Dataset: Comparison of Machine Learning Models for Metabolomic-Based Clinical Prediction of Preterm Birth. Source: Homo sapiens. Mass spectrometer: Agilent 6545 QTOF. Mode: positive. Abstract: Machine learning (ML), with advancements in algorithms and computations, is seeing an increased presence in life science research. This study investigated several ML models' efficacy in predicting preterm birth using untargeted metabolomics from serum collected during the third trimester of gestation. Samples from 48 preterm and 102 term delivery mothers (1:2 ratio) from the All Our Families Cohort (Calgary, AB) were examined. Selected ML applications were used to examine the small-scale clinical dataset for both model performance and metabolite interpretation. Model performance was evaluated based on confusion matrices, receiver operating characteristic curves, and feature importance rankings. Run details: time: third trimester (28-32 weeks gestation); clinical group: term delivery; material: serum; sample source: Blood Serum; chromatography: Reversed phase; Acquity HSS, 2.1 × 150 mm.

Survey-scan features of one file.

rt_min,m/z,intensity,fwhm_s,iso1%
6.02,669.401,1.2e3,7,29
6.03,295.151,1.8e3,6,16
6.03,318.130,7.0e2,3,-
6.03,231.098,7.0e2,8,-
6.03,283.114,1.1e3,5,-
6.05,149.023,1.3e3,3,-
6.06,181.122,1.1e3,4,-
6.06,295.189,1.0e3,3,-
6.06,341.155,7.0e2,7,-
6.07,261.108,1.3e3,5,-
6.07,167.106,7.6e2,3,-
6.07,352.172,6.2e2,3,-
6.08,368.208,1.2e3,7,-
6.08,111.080,1.6e3,4,-
6.09,247.153,2.4e3,5,16
6.09,235.130,2.3e3,6,-
6.09,313.161,1.1e3,8,-
6.10,223.093,1.6e3,5,-
6.10,143.054,1.5e3,4,-
6.10,291.117,3.1e3,4,-
6.10,163.567,2.6e3,5,19
6.11,317.192,1.4e3,3,-
6.12,315.156,2.3e3,5,16
6.12,172.133,1.6e3,3,-
6.12,287.146,8.0e2,6,-
6.12,257.135,6.2e2,12,-
6.13,239.088,4.0e3,4,13
6.13,271.149,2.0e3,3,-
6.13,253.140,1.3e3,9,-
6.13,263.124,1.0e3,8,-
6.14,233.114,1.7e3,16,18
6.14,255.120,2.6e3,3,11
6.14,192.099,1.3e3,4,-
6.14,390.220,1.2e3,7,-
6.14,433.238,7.1e2,11,-
6.15,185.117,1.0e3,4,-
6.15,295.114,9.5e2,10,-
6.15,247.092,5.9e2,6,-
6.16,141.554,1.1e3,3,-
6.17,315.176,1.4e3,4,-
6.17,287.181,1.3e3,6,-
6.17,164.107,8.2e2,4,-
6.18,293.135,2.0e3,4,-
6.18,339.176,8.9e2,5,-
6.18,285.095,2.9e3,4,14
6.19,232.989,7.1e2,3,-
6.19,347.159,6.8e2,5,-
6.19,211.093,3.8e3,4,11
6.19,208.094,2.6e3,3,-
6.19,125.096,5.8e2,7,-
6.20,233.075,1.8e3,4,-
6.20,254.971,7.0e2,3,-
6.21,134.546,1.4e3,4,-
6.21,412.233,7.5e2,8,-
6.21,227.059,1.0e3,3,-
6.21,477.265,9.7e2,10,-
6.22,171.101,7.5e2,5,-
6.22,434.247,6.6e2,7,-
6.22,318.130,1.2e3,4,-
6.23,265.140,1.4e3,10,-
6.23,312.177,6.4e2,3,-
6.23,200.164,5.7e2,5,-
6.24,361.218,1.0e3,3,-
6.24,302.231,1.2e3,4,-
6.26,241.140,6.2e2,5,-
6.27,305.134,1.6e3,6,-
6.27,521.291,9.5e2,9,-
6.27,237.109,3.5e3,5,10
6.27,180.048,2.2e3,4,-
6.27,341.192,9.9e2,3,-
6.28,337.124,6.2e2,6,-
6.29,205.083,2.3e3,3,-
6.30,639.390,3.4e3,8,-
6.30,231.098,7.2e2,11,-
6.30,359.202,7.0e2,4,-
6.31,355.171,8.7e2,4,-
6.32,267.120,3.6e3,4,13
6.32,264.156,5.9e2,3,-
6.32,179.104,5.8e2,12,-
6.32,303.119,3.3e3,4,15
6.32,105.033,1.2e3,3,-
6.33,239.125,1.0e3,5,-
6.33,640.393,9.2e2,9,-
6.33,242.175,2.1e3,3,14
6.33,223.093,2.0e3,4,-
6.33,285.166,7.6e2,4,-
6.33,241.104,7.3e2,6,-
6.33,247.093,6.0e2,4,-
6.33,227.126,5.8e2,9,-
6.34,303.083,8.5e2,4,-
6.34,261.109,2.6e3,4,18
6.34,341.156,2.1e3,4,15
6.34,126.549,6.9e2,4,-
6.34,217.081,6.4e2,5,-
6.35,326.981,9.4e2,4,-
6.35,499.249,7.2e2,4,-
6.35,353.704,6.2e2,9,-
6.35,281.135,9.6e2,12,-
6.35,323.145,7.5e2,19,-
6.35,127.112,5.8e2,4,-
6.36,363.215,1.1e3,3,-
6.36,223.130,5.8e2,8,-
6.37,565.317,1.0e3,9,27
6.38,208.074,2.0e3,3,21
6.38,683.416,1.9e3,8,30
6.38,399.176,1.3e3,4,-
6.38,209.114,4.1e3,5,11
6.39,222.146,3.9e3,8,14
6.39,252.156,3.1e3,3,14
6.39,353.203,1.7e3,9,-
6.39,212.164,7.7e2,4,-
6.39,230.175,6.1e2,3,-
6.40,235.094,1.8e3,4,-
6.40,299.145,9.5e2,5,-
6.40,279.155,9.3e2,19,-
6.40,609.343,8.2e2,9,-
6.41,727.442,8.6e2,8,38
6.42,375.216,1.8e3,9,38
6.43,252.123,9.0e2,4,-
6.43,285.129,8.9e2,4,-
6.44,265.103,6.6e2,11,-
6.44,389.249,1.5e3,7,23
6.44,134.096,1.2e3,4,-
6.44,329.156,7.0e2,7,-
6.45,397.229,1.7e3,9,40
6.45,122.096,9.4e2,6,-
6.45,293.135,2.3e3,5,16
6.45,653.369,7.1e2,9,-
6.46,243.156,3.1e3,4,11
6.46,251.124,1.2e3,10,-
6.46,249.109,1.2e3,7,-
6.46,195.098,9.4e2,4,-
6.46,105.033,7.8e2,3,-
6.47,309.129,1.4e3,4,-
6.47,192.107,1.0e3,14,-
6.48,341.192,9.2e2,4,-
6.48,246.242,2.0e3,4,-
6.49,433.276,2.0e3,7,24
6.49,419.242,1.5e3,8,-
6.49,340.208,1.6e3,3,-
6.51,419.744,6.0e2,9,-
6.52,216.195,8.7e2,3,-
6.53,339.176,1.2e3,4,27
6.53,214.143,8.5e2,4,-
6.53,244.262,6.9e2,4,-
6.53,477.302,3.2e3,9,20
6.53,314.231,7.8e2,6,-
6.54,441.255,1.3e3,7,43
6.54,219.174,9.2e2,4,-
6.54,382.205,7.1e2,8,-
6.54,177.007,5.8e2,60,-
6.55,157.122,6.9e2,4,-
6.55,280.187,6.0e2,5,-
6.56,219.097,8.8e2,4,-
6.56,237.145,2.1e3,11,-
6.56,463.268,9.8e2,8,-
6.57,178.099,1.3e3,4,-
6.57,235.094,1.2e3,4,-
6.57,404.219,6.8e2,7,-
6.58,521.328,4.4e3,9,-
6.59,148.112,3.3e3,4,13
6.59,205.122,7.2e2,4,-
6.59,216.099,2.7e3,4,12
6.60,121.089,1.3e3,4,-
6.60,267.120,2.3e3,5,17
6.60,122.096,8.4e2,7,-
6.60,485.281,7.4e2,8,51
6.61,522.331,1.0e3,9,-
6.61,272.124,6.1e2,4,-
6.61,233.115,4.4e3,5,12
6.61,263.124,1.8e3,7,-
6.61,150.062,6.5e2,4,-
6.62,299.116,6.0e2,3,-
6.63,170.575,1.9e3,3,-
6.63,287.182,1.2e3,9,-
6.63,171.138,1.1e3,3,-
6.63,305.134,2.4e3,4,15
6.63,261.169,2.4e3,4,16
6.63,243.158,2.1e3,4,16
6.64,331.208,2.7e3,6,19
6.64,214.143,1.1e3,3,-
6.65,352.172,2.1e3,3,-
6.66,369.143,5.8e2,5,-
6.67,241.177,9.1e2,3,-
6.69,610.383,1.2e3,9,-
6.69,231.098,6.6e2,5,-
6.69,653.406,4.0e3,8,28
6.69,331.150,1.5e3,4,-
6.69,311.145,7.5e2,16,-
6.69,257.135,7.2e2,5,-
6.70,247.129,8.4e2,13,-
6.70,265.103,7.9e2,4,-
6.70,285.166,1.5e3,7,-
6.71,313.161,1.8e3,5,-
6.71,170.154,4.3e3,4,11
6.72,119.085,3.3e3,4,10
6.72,375.234,2.7e3,5,15
6.73,697.432,2.2e3,8,-
6.73,142.976,9.6e2,61,-
6.74,271.114,1.9e3,5,-
6.74,128.951,1.3e3,91,-
6.74,382.725,1.1e3,10,-
6.75,207.099,9.6e2,5,-
6.75,698.435,6.5e2,10,-
6.75,360.211,2.0e3,9,34
6.75,238.141,5.8e2,3,-
6.76,301.161,1.1e3,6,-
6.76,208.132,5.7e2,5,-
6.77,382.223,2.7e3,9,-
6.77,340.210,7.9e2,3,-
6.77,269.171,1.6e3,4,-
6.77,741.458,1.2e3,8,37
6.77,107.966,8.0e2,64,-
6.77,579.333,7.3e2,10,-
6.78,404.738,1.1e3,8,-
6.79,261.109,1.5e3,4,-
6.79,419.260,1.5e3,6,-
6.79,227.125,9.5e2,4,-
6.79,123.080,6.7e2,15,-
6.79,785.484,6.5e2,8,-
6.79,237.145,2.5e3,5,-
6.79,237.109,1.9e3,8,-
6.80,329.192,1.8e3,7,-
6.80,334.236,1.2e3,3,-
6.80,158.153,6.4e2,4,-
6.80,112.059,6.5e2,2,-
6.80,623.359,6.4e2,11,-
6.81,244.262,6.1e2,5,-
6.81,404.236,2.8e3,9,12
6.81,183.101,6.9e2,17,-
6.82,426.250,2.3e3,8,44
6.82,126.549,1.5e3,3,-
6.82,339.176,7.6e2,5,-
6.83,249.145,2.2e3,5,16
6.83,345.187,1.0e3,5,-
6.83,205.120,9.4e2,7,-
6.84,406.218,1.4e3,9,-
6.84,277.104,1.3e3,4,-
6.84,217.081,1.1e3,4,-
6.84,667.385,6.7e2,9,-
6.84,425.212,9.0e2,4,-
6.84,155.106,8.0e2,5,-
6.84,457.203,6.5e2,4,-
6.85,585.268,1.3e3,4,39
6.85,247.153,8.1e2,3,-
6.85,325.161,6.4e2,11,-
6.85,292.189,1.3e3,5,25
6.85,211.595,8.1e2,5,-
6.85,177.088,5.8e2,5,-
6.86,448.263,2.2e3,7,55
6.86,219.174,9.0e2,4,-
6.86,463.285,7.8e2,7,-
6.86,271.189,6.5e2,3,-
6.86,470.276,1.6e3,9,-
6.86,407.203,8.3e2,4,-
6.87,277.140,1.4e3,7,18
6.87,269.171,9.8e2,3,-
6.88,327.176,4.3e3,4,15
6.88,308.185,6.9e2,3,-
6.90,389.213,1.2e3,7,26
6.90,501.229,6.6e2,4,-
6.90,492.289,1.2e3,9,48
6.90,264.158,1.1e3,4,-
6.90,373.218,1.0e3,7,-
6.90,337.124,9.1e2,4,-
6.91,263.161,1.5e3,4,-
6.91,301.197,1.1e3,7,-
6.91,470.777,8.3e2,8,-
6.91,295.069,6.3e2,4,-
6.91,369.141,7.2e2,4,-
6.91,176.104,6.1e2,8,-
6.92,195.137,1.6e3,6,-
6.92,238.146,1.3e3,4,-
6.92,162.068,9.4e2,5,-
6.92,309.061,8.0e2,5,-
6.92,202.120,7.9e2,3,-
6.92,230.175,7.5e2,5,-
6.92,355.171,6.5e2,4,-
6.92,142.056,2.1e3,4,-
6.92,302.044,1.9e3,4,-
6.92,267.120,9.9e2,14,-
6.92,323.146,7.2e2,11,-
6.92,300.073,6.2e2,3,-
6.92,133.051,5.9e2,4,-
6.93,203.127,3.6e3,3,10
6.93,282.101,2.5e3,4,-
6.93,107.086,1.8e3,4,-
6.93,465.176,1.5e3,3,21
6.93,458.158,1.4e3,3,-
6.93,459.164,9.2e2,2,-
6.93,310.086,9.1e2,3,-
6.93,149.540,7.4e2,4,-
6.93,304.069,5.9e2,5,-
6.93,121.543,5.7e2,3,-
6.93,132.549,3.5e3,5,-
6.93,471.192,2.6e3,2,18
6.93,153.091,2.4e3,4,-
6.93,287.080,1.7e3,4,-
6.93,298.073,1.2e3,4,-
6.93,271.151,1.2e3,4,-
6.93,490.274,1.1e3,3,33
6.93,332.068,9.0e2,5,-
6.93,645.314,8.0e2,2,-
6.93,167.065,7.0e2,5,-
6.93,257.047,6.3e2,3,-
6.94,288.154,1.2e3,3,-
6.94,514.302,8.2e2,9,62
6.94,274.048,7.3e2,4,-
6.94,97.101,6.7e2,4,-
6.95,212.020,2.6e3,4,13
6.95,135.080,2.4e3,4,-
6.95,112.036,1.6e3,4,-
6.95,198.185,9.4e2,4,-
6.95,91.054,7.8e2,4,-
6.95,417.244,6.7e2,8,-
6.95,209.117,3.6e3,4,11
6.95,223.094,2.4e3,3,-
6.95,326.051,8.2e2,7,-
6.96,439.192,1.1e3,5,-
6.96,411.227,7.8e2,10,-
6.96,213.146,4.0e3,4,11
6.96,433.239,8.0e2,10,-
6.97,423.197,2.8e3,4,21
6.97,355.208,1.0e3,4,-
6.97,536.315,7.2e2,10,-
6.97,163.039,3.2e3,4,-
6.97,217.046,2.8e3,3,11
6.97,283.114,9.0e2,3,-
6.97,158.153,6.9e2,4,-
6.98,279.038,2.7e3,3,-
6.98,137.522,7.3e2,4,-
6.98,251.161,1.8e3,13,-
6.98,277.132,5.9e2,3,-
6.99,193.119,3.7e3,7,-
6.99,249.109,8.3e2,7,-
7.00,367.134,1.4e3,3,-
7.00,477.266,6.0e2,7,-
7.00,337.161,1.7e3,4,19
7.00,252.159,6.6e2,5,-
7.01,265.104,3.7e3,4,13
7.01,455.252,6.0e2,9,52
7.02,237.109,2.7e3,4,13
7.03,295.114,1.9e3,4,-
7.03,253.140,1.3e3,6,-
7.03,169.086,7.4e2,10,-
7.03,209.152,6.0e2,6,-
7.05,186.148,3.1e3,3,14
7.05,173.165,9.2e2,3,-
7.05,337.197,6.5e2,5,-
7.06,447.291,6.8e2,7,-
7.06,491.317,8.6e2,9,-
7.07,233.114,1.8e3,9,-
7.07,119.086,8.0e2,4,-
7.07,383.202,6.0e2,6,-
7.08,236.161,2.9e3,8,13
7.08,292.151,1.7e3,3,-
7.08,535.343,1.5e3,8,30
7.08,292.189,6.6e2,4,-
7.08,235.027,5.8e2,4,-
7.08,579.369,2.5e3,9,25
7.08,221.114,2.3e3,5,15
7.08,189.022,9.5e2,4,-
7.09,223.130,1.9e3,4,-
7.09,421.181,8.6e2,4,-
7.09,230.048,8.5e2,4,-
7.10,133.064,8.4e2,4,-
7.10,291.119,7.3e2,5,-
7.11,279.156,3.1e3,4,15
7.11,253.104,2.2e3,4,-
7.11,315.177,2.2e3,4,-
7.11,265.140,1.3e3,29,-
7.12,623.395,3.1e3,9,26
7.12,285.130,9.9e2,5,-
7.12,367.218,1.9e3,8,-
7.12,585.268,1.3e3,4,31
7.12,712.451,6.3e2,10,-
7.12,153.127,6.2e2,5,-
7.12,211.093,5.9e2,5,-
7.13,667.422,2.7e3,9,34
7.13,407.202,1.4e3,4,21
7.13,332.652,7.9e2,2,-
7.13,389.733,1.0e3,10,39
7.13,96.960,6.0e2,58,-
7.14,158.962,3.2e3,90,-
7.14,101.950,1.2e3,16,-
7.14,367.720,7.6e2,6,-
7.15,711.448,2.0e3,9,-
7.15,309.129,1.2e3,4,-
7.16,433.258,3.0e3,8,42
7.16,411.244,2.9e3,9,44
7.16,389.232,2.8e3,7,15
7.16,186.956,8.5e2,28,-
7.17,755.474,1.2e3,9,34
7.17,145.065,9.3e2,3,-
7.17,205.119,7.4e2,4,-
7.17,209.114,3.2e3,4,11
7.17,537.301,9.5e2,3,-
7.17,295.069,7.3e2,5,-
7.17,117.069,6.9e2,4,-
7.18,799.500,8.0e2,9,42
